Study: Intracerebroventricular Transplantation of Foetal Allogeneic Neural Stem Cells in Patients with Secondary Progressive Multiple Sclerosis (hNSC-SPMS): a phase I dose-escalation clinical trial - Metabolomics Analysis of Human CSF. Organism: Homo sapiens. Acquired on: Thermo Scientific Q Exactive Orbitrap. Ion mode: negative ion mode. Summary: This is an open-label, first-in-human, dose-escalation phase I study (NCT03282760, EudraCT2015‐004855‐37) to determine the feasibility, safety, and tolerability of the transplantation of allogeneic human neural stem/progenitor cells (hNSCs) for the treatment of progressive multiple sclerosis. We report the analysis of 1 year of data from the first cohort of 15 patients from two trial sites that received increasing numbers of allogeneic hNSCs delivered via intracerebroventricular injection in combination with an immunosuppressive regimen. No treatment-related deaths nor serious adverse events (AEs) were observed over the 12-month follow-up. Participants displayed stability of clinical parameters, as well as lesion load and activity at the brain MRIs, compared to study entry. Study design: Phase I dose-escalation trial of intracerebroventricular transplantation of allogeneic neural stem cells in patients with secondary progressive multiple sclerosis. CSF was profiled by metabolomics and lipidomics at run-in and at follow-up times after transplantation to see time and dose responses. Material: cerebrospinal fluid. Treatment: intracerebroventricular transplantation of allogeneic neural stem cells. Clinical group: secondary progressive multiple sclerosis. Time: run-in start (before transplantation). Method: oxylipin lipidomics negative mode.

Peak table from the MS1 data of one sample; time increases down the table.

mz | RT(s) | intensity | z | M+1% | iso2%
146.9223 | 205 | 1.1e5 | - | - | -
284.0852 | 205 | 1.0e5 | - | - | -
218.9821 | 205 | 2.5e5 | - | - | -
135.0440 | 205 | 7.7e4 | - | - | -
224.6720 | 205 | 1.1e5 | - | - | -
433.9644 | 205 | 7.8e4 | - | - | -
131.0337 | 205 | 5.9e4 | - | - | -
531.0435 | 205 | 5.1e4 | - | - | -
155.0815 | 206 | 8.0e4 | - | - | -
308.0346 | 206 | 7.1e4 | - | - | -
121.0394 | 206 | 6.9e4 | - | - | -
132.8667 | 206 | 5.0e4 | - | - | -
408.9713 | 206 | 4.7e4 | - | - | -
505.9800 | 206 | 1.3e5 | - | - | -
160.8918 | 206 | 8.4e4 | - | - | -
355.9871 | 206 | 6.5e4 | - | - | -
181.0975 | 206 | 6.2e4 | - | - | -
149.0710 | 206 | 5.8e4 | - | - | -
141.0658 | 206 | 5.2e4 | - | - | -
363.9248 | 207 | 6.7e4 | - | - | -
179.1068 | 207 | 3.1e5 | 1 | 13 | -
373.9532 | 207 | 2.1e5 | 1 | 19 | -
146.9820 | 207 | 9.0e4 | - | - | -
143.0703 | 207 | 8.1e4 | - | - | -
159.0652 | 207 | 6.8e4 | - | - | -
232.9975 | 207 | 6.1e4 | - | - | -
217.1116 | 207 | 5.5e4 | - | - | -
353.0492 | 207 | 5.3e4 | - | - | -
731.1778 | 207 | 4.8e4 | - | - | -
584.1389 | 207 | 4.4e4 | - | - | -
132.0556 | 207 | 2.9e4 | - | - | -
451.9688 | 207 | 2.9e4 | - | - | -
154.0498 | 207 | 2.2e4 | - | - | -
125.0708 | 207 | 4.5e4 | - | - | -
744.1404 | 207 | 3.7e4 | - | - | -
117.0544 | 208 | 2.9e5 | 1 | 7 | -
243.1601 | 208 | 2.4e5 | 1 | 16 | -
178.0978 | 208 | 6.9e4 | - | - | -
571.1115 | 208 | 5.9e4 | - | - | -
169.0974 | 208 | 4.8e4 | - | - | -
365.9217 | 208 | 3.7e4 | - | - | -
180.9227 | 208 | 3.3e4 | - | - | -
142.0498 | 208 | 2.6e4 | - | - | -
216.9659 | 208 | 2.5e4 | - | - | -
506.9807 | 208 | 2.2e4 | - | - | -
413.1550 | 208 | 2.2e4 | - | - | -
113.0707 | 208 | 2.3e5 | - | - | -
510.1192 | 208 | 1.4e5 | - | - | -
499.0902 | 208 | 1.2e5 | - | - | -
498.0934 | 208 | 8.8e4 | - | - | -
583.1386 | 208 | 8.5e4 | - | - | -
215.1285 | 208 | 4.2e4 | - | - | -
645.1310 | 208 | 3.4e4 | - | - | -
212.1287 | 208 | 2.4e4 | - | - | -
261.1351 | 208 | 2.2e4 | - | - | -
494.1099 | 208 | 9.4e4 | 1 | 42 | -
267.0724 | 208 | 3.4e4 | - | - | -
238.9586 | 208 | 2.7e4 | - | - | -
195.1135 | 208 | 2.5e4 | - | - | -
111.0074 | 208 | 2.4e4 | - | - | -
149.0598 | 208 | 2.2e4 | - | - | -
346.0542 | 209 | 1.4e5 | - | - | -
285.1263 | 209 | 3.8e4 | - | - | -
138.0186 | 209 | 2.6e4 | - | - | -
273.0981 | 209 | 2.1e4 | - | - | -
202.1079 | 209 | 2.0e4 | - | - | -
551.1479 | 209 | 5.4e4 | - | - | -
151.0502 | 209 | 4.2e4 | - | - | -
163.0867 | 209 | 2.6e4 | - | - | -
102.9320 | 209 | 2.4e4 | - | - | -
261.9140 | 209 | 2.2e4 | - | - | -
209.1289 | 209 | 2.1e4 | - | - | -
119.0602 | 209 | 2.1e4 | - | - | -
180.9725 | 209 | 7.4e4 | - | - | -
193.9259 | 209 | 4.7e4 | - | - | -
146.9376 | 209 | 4.0e4 | - | - | -
270.2153 | 209 | 2.9e4 | - | - | -
216.8535 | 209 | 2.7e4 | - | - | -
139.0501 | 209 | 2.2e4 | - | - | -
315.0830 | 209 | 2.1e4 | - | - | -
160.9977 | 209 | 2.0e4 | - | - | -
178.9481 | 210 | 3.3e4 | - | - | -
134.0460 | 210 | 3.2e4 | - | - | -
191.9462 | 210 | 3.0e4 | - | - | -
132.9222 | 210 | 2.9e4 | - | - | -
183.1020 | 210 | 2.9e4 | - | - | -
173.0297 | 210 | 2.7e4 | - | - | -
187.9410 | 210 | 2.3e4 | - | - | -
200.8582 | 210 | 2.3e4 | - | - | -
309.0834 | 210 | 2.0e4 | - | - | -
303.9888 | 210 | 1.3e5 | - | - | -
162.8925 | 210 | 1.1e5 | - | - | -
123.9008 | 210 | 4.6e4 | - | - | -
127.0137 | 210 | 2.6e4 | - | - | -
247.1699 | 210 | 2.4e4 | - | - | -
205.9880 | 210 | 2.2e4 | - | - | -
328.9039 | 210 | 2.0e4 | - | - | -
203.0923 | 210 | 2.0e4 | - | - | -
373.0453 | 210 | 2.2e5 | 1 | 30 | -
146.9222 | 210 | 6.4e4 | - | - | -
152.9775 | 210 | 3.5e4 | - | - | -
239.9032 | 210 | 2.9e4 | - | - | -
236.9120 | 210 | 2.5e4 | - | - | -
111.0550 | 210 | 2.0e4 | - | - | -
223.3759 | 211 | 2.9e5 | 1 | 14 | 11
222.6784 | 211 | 2.6e5 | - | - | -
187.1333 | 211 | 1.1e5 | 1 | 18 | -
235.9258 | 211 | 5.6e4 | - | - | -
270.2076 | 211 | 4.3e4 | - | - | -
207.9310 | 211 | 2.9e4 | - | - | -
572.1121 | 211 | 2.9e4 | - | - | -
169.0861 | 211 | 2.7e4 | - | - | -
127.0386 | 211 | 2.5e4 | - | - | -
647.1293 | 211 | 2.5e4 | - | - | -
255.1220 | 211 | 2.4e4 | - | - | -
357.9242 | 211 | 2.1e4 | - | - | -
239.4438 | 211 | 1.4e5 | - | - | -
238.6715 | 211 | 1.3e5 | - | - | -
657.1583 | 211 | 9.1e4 | - | - | -
215.0535 | 211 | 4.4e4 | - | - | -
130.9825 | 211 | 3.7e4 | - | - | -
339.9192 | 211 | 2.7e4 | - | - | -
206.9724 | 211 | 2.7e4 | - | - | -
168.0658 | 211 | 2.6e4 | - | - | -
222.6831 | 211 | 2.1e5 | - | - | -
146.9223 | 211 | 6.1e4 | - | - | -
190.9278 | 211 | 2.8e4 | - | - | -
223.1199 | 212 | 3.8e4 | - | - | -
253.9549 | 212 | 2.5e4 | - | - | -
199.9405 | 212 | 5.6e4 | - | - | -
136.8934 | 212 | 2.9e4 | - | - | -
183.0767 | 212 | 2.2e4 | - | - | -
289.9369 | 212 | 1.6e5 | - | - | -
149.9358 | 212 | 5.9e4 | - | - | -
227.1284 | 212 | 4.7e4 | - | - | -
161.9612 | 212 | 2.6e4 | - | - | -
255.1603 | 213 | 6.1e4 | - | - | -
191.1072 | 213 | 4.4e4 | - | - | -
376.0247 | 213 | 3.5e4 | - | - | -
148.9791 | 213 | 3.0e4 | - | - | -
183.1132 | 213 | 2.4e4 | - | - | -
329.1970 | 213 | 2.4e4 | - | - | -
148.9486 | 213 | 2.1e4 | - | - | -
176.0822 | 213 | 2.0e4 | - | - | -
145.9297 | 214 | 3.8e4 | - | - | -
139.0502 | 214 | 2.2e4 | - | - | -
358.0138 | 214 | 2.1e4 | - | - | -
235.9440 | 214 | 4.7e4 | - | - | -
505.0931 | 214 | 2.6e4 | - | - | -
431.2650 | 214 | 2.4e4 | - | - | -
377.0214 | 214 | 2.1e4 | - | - | -
221.9829 | 214 | 2.0e4 | - | - | -
249.9781 | 214 | 2.1e5 | - | - | -
515.1215 | 214 | 1.1e5 | 1 | 23 | -
459.2029 | 214 | 5.2e4 | - | - | -
103.9189 | 214 | 3.4e4 | - | - | -
180.9228 | 214 | 2.6e4 | - | - | -
209.1177 | 214 | 2.2e4 | - | - | -
178.9769 | 215 | 8.1e4 | - | - | -
245.9467 | 215 | 3.1e4 | - | - | -
228.0030 | 215 | 3.0e4 | - | - | -
309.1707 | 215 | 2.3e4 | - | - | -
211.1334 | 215 | 6.0e4 | - | - | -
127.0865 | 215 | 4.4e4 | - | - | -
292.9952 | 215 | 3.4e4 | - | - | -
208.9758 | 215 | 2.5e4 | - | - | -
351.0346 | 216 | 2.0e5 | 1 | 23 | 47
209.1541 | 216 | 3.0e4 | - | - | -
222.6792 | 216 | 1.5e5 | - | - | -
315.0581 | 216 | 1.1e5 | - | - | -
238.6722 | 216 | 7.2e4 | - | - | -
361.0636 | 216 | 5.0e4 | - | - | -
405.0898 | 216 | 3.3e4 | - | - | -
316.0573 | 216 | 2.9e4 | - | - | -
223.6769 | 216 | 2.1e4 | - | - | -
243.0177 | 216 | 3.7e4 | - | - | -
601.3231 | 217 | 8.9e4 | 1 | 31 | -
156.8939 | 217 | 7.0e4 | - | - | -
221.0818 | 217 | 2.3e5 | 1 | 13 | -
325.2497 | 217 | 5.5e4 | - | - | -
289.0692 | 217 | 3.2e4 | - | - | -
194.0485 | 217 | 2.5e4 | - | - | -
223.1334 | 218 | 3.5e4 | - | - | -
445.2962 | 218 | 1.6e5 | 1 | 35 | -
419.0511 | 218 | 3.4e4 | - | - | -
427.0325 | 218 | 2.4e4 | - | - | -
127.0388 | 219 | 3.0e4 | - | - | -
213.1131 | 219 | 2.8e4 | - | - | -
449.1504 | 219 | 2.4e4 | - | - | -
187.0969 | 219 | 1.3e5 | - | - | -
532.0380 | 219 | 7.0e4 | 1 | 49 | -
150.0118 | 219 | 5.4e4 | - | - | -
249.1533 | 219 | 2.5e4 | - | - | -
150.0081 | 219 | 1.8e5 | - | - | -
167.0192 | 219 | 1.7e5 | - | - | -
286.0643 | 219 | 8.2e4 | - | - | -
275.0365 | 219 | 6.7e4 | - | - | -
287.0620 | 219 | 5.3e4 | - | - | -
150.9878 | 219 | 4.1e4 | - | - | -
195.1384 | 220 | 2.7e5 | 1 | 15 | -
